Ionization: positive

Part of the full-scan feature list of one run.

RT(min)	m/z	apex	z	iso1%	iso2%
7.60	596.300	6.6e1	1	61	-
7.60	710.413	6.3e1	-	-	-
7.60	389.168	5.0e1	-	-	-
7.60	362.287	4.2e1	-	-	-
7.60	107.084	3.1e1	-	-	-
7.60	131.084	2.1e1	-	-	-
7.62	612.299	8.4e1	-	-	-
7.62	613.294	5.5e1	-	-	-
7.64	186.957	3.6e1	-	-	-
7.64	141.959	3.0e1	-	-	-
7.64	323.081	2.7e1	-	-	-
7.65	158.964	8.3e1	-	-	-
7.65	112.016	2.7e1	-	-	-
7.68	427.194	3.9e1	-	-	-
7.69	273.077	6.3e1	-	-	-
7.69	599.314	5.7e1	1	57	-
7.69	198.158	4.9e1	-	-	-
7.69	123.082	3.0e1	-	-	-
7.70	133.101	9.9e1	-	-	-
7.70	480.237	8.5e1	-	-	-
7.70	749.300	7.6e1	-	-	-
7.70	750.308	7.1e1	-	-	-
7.70	121.102	6.0e1	-	-	-
7.70	740.337	5.0e1	-	-	-
7.70	107.086	3.0e1	-	-	-
7.70	115.076	3.0e1	-	-	-
7.70	681.424	2.9e1	-	-	-
7.70	137.094	2.7e1	-	-	-
7.70	135.116	9.3e1	-	-	-
7.70	105.072	5.7e1	-	-	-
7.70	504.213	3.2e1	-	-	-
7.70	109.105	2.2e1	-	-	-
7.75	566.310	4.9e1	-	-	-
7.84	1461.722	2.5e1	-	-	-
7.85	853.201	2.8e1	-	-	-
7.86	128.953	5.6e1	-	-	-
7.87	111.984	2.4e1	-	-	-
7.92	524.259	5.5e1	1	37	-
7.92	602.354	6.0e1	-	-	-
7.92	680.269	5.4e1	-	-	-
7.92	684.260	2.2e1	-	-	-
7.93	257.227	9.3e1	-	-	-
7.93	505.279	5.6e1	-	-	-
7.93	679.263	3.1e1	-	-	-
7.93	617.229	2.9e1	-	-	-
7.94	487.283	2.7e1	-	-	-
7.94	111.984	2.2e1	-	-	-
7.96	513.283	5.8e1	-	-	-
7.96	283.244	5.7e1	-	-	-
7.96	641.251	3.5e1	-	-	-
7.97	130.969	5.4e1	-	-	-
7.97	605.294	5.2e1	1	39	-
7.97	548.301	2.3e1	-	-	-
7.97	636.236	4.6e1	-	-	-
7.97	511.271	3.4e1	-	-	-
7.98	485.286	4.9e1	-	-	-
7.98	529.271	3.0e1	-	-	-
8.06	113.965	6.9e1	-	-	-
8.07	549.300	4.6e1	-	-	-
8.07	301.254	3.6e1	-	-	-
8.10	141.961	4.2e1	-	-	-
8.12	141.964	4.1e1	-	-	-
8.15	149.022	4.2e1	-	-	-
8.15	115.964	2.3e1	-	-	-
8.21	130.967	5.2e1	-	-	-
8.24	186.959	4.3e1	-	-	-
8.24	111.983	2.3e1	-	-	-
8.36	128.952	5.5e1	-	-	-
8.43	186.955	4.5e1	-	-	-
8.44	128.953	5.1e1	-	-	-
8.52	265.104	8.0e1	-	-	-
8.52	497.319	2.4e1	-	-	-
8.61	141.960	4.2e1	-	-	-
8.63	432.241	4.4e1	-	-	-
8.63	418.223	2.2e1	-	-	-
8.63	186.959	4.6e1	-	-	-
8.65	130.970	4.3e1	-	-	-
8.68	265.105	8.4e1	-	-	-
8.74	128.953	6.0e1	-	-	-
8.74	130.966	4.2e1	-	-	-
8.81	115.965	2.2e1	-	-	-
8.85	130.967	4.8e1	-	-	-
8.86	169.984	2.2e1	-	-	-
8.89	333.207	4.7e1	-	-	-
8.90	334.236	3.7e1	-	-	-
8.92	288.292	3.7e1	-	-	-
8.95	141.960	3.4e1	-	-	-
8.99	111.984	2.2e1	-	-	-
9.03	113.963	5.3e1	-	-	-
9.05	186.956	3.8e1	-	-	-
9.08	130.969	3.8e1	-	-	-
9.11	263.095	3.0e1	-	-	-
9.12	147.065	5.8e1	-	-	-
9.12	268.127	3.7e1	-	-	-
9.12	725.226	3.4e1	-	-	-
9.12	129.055	2.8e1	-	-	-
9.12	235.006	2.5e1	-	-	-
9.12	488.264	5.4e1	-	-	-
9.12	489.109	3.3e1	-	-	-
9.12	830.273	2.3e1	-	-	-
